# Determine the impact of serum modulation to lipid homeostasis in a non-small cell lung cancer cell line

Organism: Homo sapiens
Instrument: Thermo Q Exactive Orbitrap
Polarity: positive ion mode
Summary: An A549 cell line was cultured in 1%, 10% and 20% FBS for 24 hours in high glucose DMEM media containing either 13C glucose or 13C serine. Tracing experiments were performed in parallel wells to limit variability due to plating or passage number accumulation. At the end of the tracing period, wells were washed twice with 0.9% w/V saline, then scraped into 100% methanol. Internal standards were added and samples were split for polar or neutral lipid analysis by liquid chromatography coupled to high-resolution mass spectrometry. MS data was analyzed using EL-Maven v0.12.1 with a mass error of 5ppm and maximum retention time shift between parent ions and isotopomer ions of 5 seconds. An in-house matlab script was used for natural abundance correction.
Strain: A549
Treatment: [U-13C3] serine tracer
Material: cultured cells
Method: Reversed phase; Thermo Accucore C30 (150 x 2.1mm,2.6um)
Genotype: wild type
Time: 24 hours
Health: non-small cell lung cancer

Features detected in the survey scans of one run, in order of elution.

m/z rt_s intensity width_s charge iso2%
670.634 1318 2.1e5 8 - -
887.688 1319 5.0e5 6 1 23
903.662 1319 1.1e5 5 - -
904.664 1319 1.1e5 6 - -
992.769 1320 5.7e5 6 1 29
636.665 1320 3.6e5 5 1 -
862.895 1321 9.5e4 8 1 -
842.724 1321 3.4e5 5 - -
859.697 1321 1.0e5 10 - -
1285.356 1321 9.3e4 4 2 -
600.556 1322 1.3e5 9 - -
860.701 1322 1.7e5 8 1 -
1018.785 1323 2.2e5 8 1 -
858.694 1323 1.8e5 9 - -
662.671 1324 1.4e5 7 1 -
660.664 1324 1.2e5 5 - -
545.540 1324 1.1e5 23 - -
678.675 1325 3.3e5 6 - -
679.679 1325 2.6e5 5 - -
702.664 1325 1.5e5 5 1 -
700.657 1325 1.3e5 6 1 -
680.682 1325 4.6e5 5 1 -
916.739 1326 4.9e5 8 1 20
1020.788 1326 1.1e5 17 - -
1322.868 1328 1.7e5 6 2 -
1325.866 1328 2.3e5 6 1 -
973.725 1328 2.0e5 15 1 -
947.710 1328 1.8e5 8 1 -
1326.366 1329 1.4e5 8 2 -
752.621 1329 2.5e5 6 1 -
1046.802 1329 1.1e5 21 - -
486.456 1330 6.0e5 5 1 -
730.685 1330 3.2e5 6 - -
522.560 1330 1.5e5 5 - -
756.701 1330 6.3e5 6 - -
785.738 1330 5.9e5 5 1 15
778.636 1330 5.2e5 6 1 13
500.472 1330 5.0e5 6 1 -
761.656 1330 1.1e5 5 - -
980.768 1331 3.0e5 6 1 31
954.753 1331 9.4e4 5 1 -
832.884 1332 1.8e5 8 1 -
845.662 1332 1.3e5 6 1 -
871.678 1332 2.9e5 9 - -
1359.877 1333 1.8e5 5 2 -
897.694 1334 2.7e5 11 1 -
886.726 1334 1.7e5 29 - -
872.682 1334 1.4e5 8 - -
1070.816 1334 1.0e5 5 - -
870.756 1334 9.8e4 4 - -
790.691 1334 9.1e4 22 - -
844.737 1335 2.9e5 7 1 27
1044.801 1335 1.7e5 9 1 -
633.629 1335 1.4e5 20 1 -
724.717 1337 1.1e5 11 1 -
768.707 1338 2.3e5 11 1 -
921.767 1338 9.5e4 14 - -
742.692 1339 1.3e5 5 - -
947.709 1339 1.2e5 6 1 -
1396.884 1341 1.2e5 5 2 -
1020.801 1342 3.9e5 11 1 -
923.707 1342 1.5e5 10 1 -
614.572 1342 9.8e4 54 - -
565.538 1343 2.1e5 130 - -
816.707 1344 2.9e5 16 - -
582.563 1344 1.6e5 255 - -
982.785 1345 2.7e5 14 1 -
957.773 1345 1.4e5 12 - -
847.677 1345 1.3e5 8 - -
843.726 1347 4.8e5 8 - -
724.681 1347 4.8e5 6 1 -
750.696 1347 4.5e5 6 1 -
956.770 1347 2.1e5 11 - -
729.636 1348 1.4e5 8 1 -
755.653 1348 1.4e5 6 1 -
1046.816 1349 2.4e5 8 1 50
1015.714 1349 2.3e5 6 1 37
999.740 1349 6.5e5 6 1 -
745.707 1349 3.9e5 6 1 -
880.739 1350 4.9e5 9 1 20
973.725 1350 7.4e5 6 1 -
906.754 1350 5.9e5 11 1 20
854.723 1350 1.9e5 6 1 -
926.757 1351 1.5e5 25 - -
533.528 1351 1.1e5 79 - -
766.691 1351 8.3e5 9 1 12
989.698 1351 2.8e5 5 1 -
947.777 1351 2.1e5 8 - -
771.646 1351 1.3e5 9 - -
797.663 1352 1.7e5 12 1 -
311.294 1353 1.7e5 9 - -
612.592 1353 7.8e5 7 1 8
745.631 1353 1.6e5 8 1 -
1008.800 1353 1.3e5 8 1 -
617.547 1354 1.7e5 8 - -
313.180 1354 9.4e4 156 - -
932.769 1355 3.3e5 16 1 -
874.697 1355 1.3e5 17 1 -
628.374 1355 9.4e4 7 - -
357.147 1357 9.9e4 140 - -
698.665 1357 4.3e5 7 1 -
823.678 1357 1.4e5 26 - -
703.620 1357 1.3e5 8 1 -
1072.831 1357 1.2e5 7 1 49
559.557 1357 1.1e5 20 - -
866.780 1357 1.0e5 12 1 -
425.399 1357 1.0e5 5 - -
283.169 1357 9.2e4 159 - -
589.602 1359 1.7e5 30 - -
1017.729 1362 2.4e5 7 - -
965.697 1362 1.8e5 5 1 -
1001.755 1363 7.6e5 6 1 30
949.724 1363 5.2e5 6 1 -
1018.732 1364 1.9e5 6 - -
874.930 1364 1.3e5 9 1 -
958.785 1364 3.7e5 17 1 -
991.714 1365 3.6e5 7 1 23
813.769 1365 5.9e5 6 1 19
500.471 1365 3.7e5 5 1 -
806.667 1366 6.2e5 6 1 -
856.738 1366 2.9e5 9 1 -
789.688 1366 9.7e4 4 - -
874.725 1367 5.7e5 27 1 18
941.698 1367 5.9e5 12 1 -
1011.819 1367 9.9e4 3 - -
889.785 1368 1.1e5 6 - -
908.747 1368 2.5e5 6 1 -
889.667 1368 2.4e5 7 1 -
915.683 1369 6.4e5 9 1 22
806.722 1369 4.9e5 14 1 22
549.487 1369 2.2e5 10 - -
901.646 1369 1.9e5 6 1 -
927.761 1369 9.5e4 27 - -
780.707 1370 3.1e5 12 1 -
982.783 1370 1.2e5 5 - -
984.274 1370 9.3e4 31 - -
754.691 1371 2.9e5 17 1 -
1027.771 1371 3.1e5 6 1 37
1043.746 1371 9.9e4 5 1 -
1048.831 1372 2.7e5 11 1 45
1026.830 1372 1.1e5 7 - -
586.336 1372 9.8e4 38 - -
984.800 1372 4.0e5 11 1 -
550.592 1373 1.7e5 6 - -
1292.312 1373 9.2e4 17 - -
1001.755 1373 6.3e5 6 1 -
967.714 1373 2.5e5 13 - -
1017.729 1373 2.3e5 5 - -
951.740 1374 7.8e5 13 1 -
832.738 1374 4.1e5 19 1 22
267.171 1374 2.1e5 50 - -
822.754 1375 1.5e5 8 1 -
968.718 1375 1.7e5 15 - -
602.589 1375 1.1e5 105 - -
752.747 1375 9.2e4 8 - -
1011.819 1376 1.0e5 14 - -
344.225 1376 9.6e4 94 - -
770.723 1378 4.8e5 6 1 15
661.660 1379 9.3e4 17 - -
977.756 1379 8.0e5 11 1 -
883.757 1379 3.6e5 22 - -
551.482 1379 9.2e4 16 - -
994.733 1380 1.6e5 10 1 -
1010.815 1382 1.4e5 20 - -
586.335 1382 9.8e4 9 - -
1019.285 1382 9.2e4 4 - -
951.821 1382 1.3e5 3 - -
917.699 1383 4.9e5 10 1 22
849.694 1383 3.1e5 7 1 -
497.259 1383 9.6e4 188 - -
891.683 1383 2.5e5 9 1 -
904.733 1383 9.7e4 13 - -
976.814 1384 1.2e5 10 - -
360.362 1384 1.1e5 211 - -
516.292 1384 9.9e4 110 - -
762.602 1385 5.1e5 14 1 18
397.237 1386 1.2e5 110 - -
955.714 1386 1.0e5 5 1 -
939.740 1386 3.2e5 9 1 -
929.698 1386 1.2e5 8 1 -
1292.312 1386 9.2e4 14 - -
913.724 1387 4.1e5 7 1 -
283.169 1387 9.8e4 32 - -
827.700 1387 2.3e5 10 - -
1019.745 1388 2.5e5 7 1 39
575.501 1388 2.4e5 17 - -
521.455 1388 2.3e5 10 - -
550.490 1388 1.8e5 10 - -
826.728 1388 1.4e5 6 1 -
816.656 1388 1.2e5 10 - -
1378.325 1388 1.2e5 43 - -
460.275 1388 9.3e4 18 - -
1003.771 1388 8.1e5 7 1 26
1250.299 1388 1.2e5 12 - -
952.810 1388 1.0e5 7 - -
425.310 1388 1.0e5 26 - -
815.652 1390 1.8e5 10 - -
887.708 1390 1.2e5 5 - -
576.505 1390 1.1e5 15 - -
996.800 1390 7.4e5 6 - -
993.729 1390 2.5e5 7 - -
875.730 1390 1.3e5 8 - -
495.440 1390 1.2e5 9 - -
1314.313 1390 1.1e5 53 - -
549.487 1391 4.3e5 13 - -
773.662 1391 3.5e5 7 1 -
841.667 1391 2.9e5 12 1 -
901.744 1391 1.2e5 6 - -
1056.295 1391 3.3e5 12 1 33
929.746 1391 3.3e5 17 1 -
823.748 1391 2.9e5 13 - -
944.717 1391 2.5e5 17 1 -
926.796 1391 1.9e5 12 - -
900.779 1391 1.4e5 14 - -
860.760 1391 1.1e5 17 - -
304.248 1391 1.0e5 163 - -
523.471 1392 2.3e5 10 1 -
547.471 1392 1.5e5 13 - -
867.683 1393 2.2e5 18 1 -
908.235 1393 1.1e5 51 - -
858.753 1393 4.9e5 18 1 -
1055.796 1393 2.2e5 6 1 -
365.105 1393 1.1e5 232 - -
1164.286 1395 9.8e4 154 - -
894.811 1395 9.5e4 10 - -
1030.791 1395 2.0e5 11 1 -
1029.787 1397 2.4e5 12 - -
1045.760 1397 1.0e5 4 - -
610.595 1398 1.4e5 110 - -
1132.315 1398 9.6e4 5 - -
752.712 1399 5.2e5 6 1 14
731.651 1399 1.2e5 6 - -
939.816 1399 1.1e5 3 - -
787.678 1399 9.8e4 6 - -
1076.863 1399 9.2e4 16 - -
726.696 1400 4.8e5 7 1 -
757.667 1400 1.3e5 6 - -
986.816 1401 6.6e5 8 1 -
371.162 1401 1.1e5 147 - -
1094.303 1401 1.6e5 7 2 -
1091.804 1402 1.7e5 7 2 -
889.726 1402 1.4e5 14 1 -
960.800 1404 7.2e5 8 1 -
1005.787 1404 4.2e5 6 - -
915.740 1404 3.3e5 9 1 -
977.755 1404 3.0e5 6 1 -
993.728 1404 1.1e5 5 - -
1021.761 1404 1.1e5 3 1 -
931.715 1404 1.0e5 3 - -
450.233 1404 9.5e4 200 - -
901.746 1404 1.3e5 11 - -
875.728 1404 1.2e5 11 - -
995.746 1405 1.7e5 24 1 -
828.742 1405 1.3e5 6 - -
604.537 1405 1.2e5 5 - -
1314.315 1405 1.1e5 5 - -
556.297 1405 9.2e4 95 - -
979.770 1405 5.7e5 22 1 -
1003.842 1405 3.7e5 6 - -
630.331 1405 2.2e5 42 - -
928.772 1405 2.1e5 3 1 -
470.259 1405 1.4e5 177 - -
1007.792 1405 1.3e5 6 - -
1058.293 1405 1.0e5 17 - -
542.390 1405 9.8e4 15 - -
638.626 1405 9.2e4 36 - -
558.421 1406 7.0e5 985 - -
978.834 1406 2.2e5 6 - -
552.274 1406 1.6e5 231 - -
1250.301 1406 1.3e5 10 - -
403.232 1406 1.3e5 25 - -
705.581 1406 1.2e5 9 - -
1354.367 1406 1.1e5 12 - -
910.257 1406 1.1e5 20 - -
253.194 1406 1.0e5 3 - -
1011.714 1406 9.9e4 6 - -
862.775 1406 4.3e5 15 - -
649.517 1406 3.0e5 6 1 -
603.533 1406 2.8e5 7 - -
905.759 1406 2.2e5 4 - -
1006.879 1406 1.8e5 4 1 -
1012.717 1406 1.5e5 7 1 -
241.101 1406 1.3e5 138 - -
1100.274 1406 1.2e5 177 - -
615.449 1406 1.1e5 65 - -
804.488 1406 1.1e5 53 - -
894.704 1406 1.0e5 22 - -
511.490 1406 1.0e5 192 - -
240.231 1406 9.4e4 6 - -
577.517 1407 6.8e5 7 1 -
839.708 1407 3.5e5 14 - -
683.600 1407 1.9e5 9 - -
604.348 1407 1.5e5 72 - -
250.037 1407 9.9e4 4 - -
1012.831 1408 1.8e5 22 1 -
617.633 1408 1.2e5 21 - -
482.153 1408 1.1e5 16 - -
788.572 1408 1.0e5 44 - -
623.502 1408 3.1e5 7 1 -
985.697 1408 1.7e5 6 1 -
866.728 1408 1.5e5 18 - -
688.586 1408 1.1e5 7 - -
587.587 1408 1.1e5 11 - -
848.514 1408 1.0e5 21 - -
863.780 1408 9.8e4 14 - -
926.267 1408 9.6e4 21 - -
852.248 1409 1.3e5 36 - -
271.114 1409 1.2e5 51 - -
1378.324 1409 1.2e5 14 - -
954.788 1409 4.8e5 6 1 36
556.534 1409 3.9e5 6 - -
551.502 1409 3.3e5 6 1 -
764.617 1409 2.3e5 14 - -
322.174 1409 1.6e5 108 - -
815.699 1409 1.1e5 12 - -
332.331 1409 9.9e4 221 - -
516.291 1409 9.6e4 3 - -
849.633 1409 9.4e4 10 - -
738.602 1410 2.8e5 15 1 -
394.196 1410 1.5e5 26 - -
787.678 1410 1.3e5 7 - -
424.363 1410 1.2e5 226 - -
1228.298 1410 1.0e5 5 - -
453.238 1410 1.0e5 6 - -
333.299 1410 9.5e4 24 - -
917.699 1410 7.9e5 6 1 -
841.800 1410 6.8e5 6 1 16
834.698 1410 6.6e5 6 1 17
867.683 1410 1.4e5 5 - -
369.351 1410 1.3e5 15 - -
503.107 1410 1.3e5 55 - -
484.347 1410 1.1e5 39 - -
925.269 1410 1.0e5 56 - -
686.181 1410 1.0e5 4 - -
483.459 1410 9.7e4 17 - -
465.127 1410 9.5e4 7 - -
984.274 1411 1.1e5 14 - -
840.789 1411 1.0e5 3 - -
446.118 1411 1.0e5 10 - -
341.304 1411 9.9e4 18 - -
718.384 1411 9.8e4 5 - -
877.725 1412 6.9e5 21 - -
1129.314 1412 5.1e5 8 2 -
1029.857 1412 2.4e5 9 - -
1031.802 1412 2.3e5 16 - -
1128.813 1413 2.0e5 6 - -
840.711 1413 1.9e5 14 - -
839.785 1413 1.4e5 8 - -
572.306 1413 1.2e5 54 - -
726.697 1413 1.0e5 5 - -
865.724 1414 2.4e5 18 - -
1131.812 1414 1.9e5 6 2 -
1032.805 1414 1.7e5 14 - -
289.058 1414 9.2e4 17 - -
1005.786 1414 4.1e5 12 1 -
825.693 1414 9.3e4 6 - -
1021.760 1415 1.2e5 12 1 -
765.621 1416 1.2e5 16 - -
942.760 1416 1.4e5 25 - -
825.772 1417 1.0e5 6 - -
464.130 1417 9.4e4 6 - -
621.598 1418 1.0e5 56 - -
1057.818 1419 1.1e5 7 - -
586.336 1419 1.0e5 60 - -
338.144 1420 1.8e5 116 - -
1055.871 1420 1.1e5 7 - -
957.777 1420 5.3e5 7 1 -
972.748 1420 3.9e5 7 - -
355.367 1421 1.2e5 58 - -
587.273 1421 2.2e5 918 - -
651.533 1421 2.0e5 7 1 -
892.744 1421 1.3e5 25 - -
566.571 1421 9.2e4 16 - -
1165.823 1422 3.1e5 6 2 -
338.180 1422 2.2e5 921 - -
893.698 1422 2.0e5 8 - -
799.758 1422 1.5e5 7 - -
930.788 1422 1.4e5 4 1 -
1165.324 1422 1.2e5 5 - -
450.232 1422 1.2e5 37 - -
542.389 1422 1.1e5 14 - -
665.459 1422 1.1e5 7 - -
313.179 1422 1.0e5 56 - -
602.589 1422 9.7e4 20 - -
907.772 1422 2.0e5 5 - -
973.750 1422 1.8e5 9 - -
714.602 1422 1.6e5 19 - -
617.633 1422 1.1e5 3 - -
902.795 1423 2.0e5 8 - -
891.740 1423 1.8e5 18 - -
1008.891 1423 1.4e5 3 - -
498.469 1423 9.2e4 4 - -
877.724 1424 7.6e5 7 1 -
956.804 1424 5.3e5 6 1 27
894.700 1424 1.5e5 5 - -
688.586 1424 1.5e5 7 - -
443.340 1424 1.4e5 164 - -
322.176 1424 1.1e5 11 - -
716.435 1424 9.9e4 16 - -
746.519 1424 9.8e4 8 - -
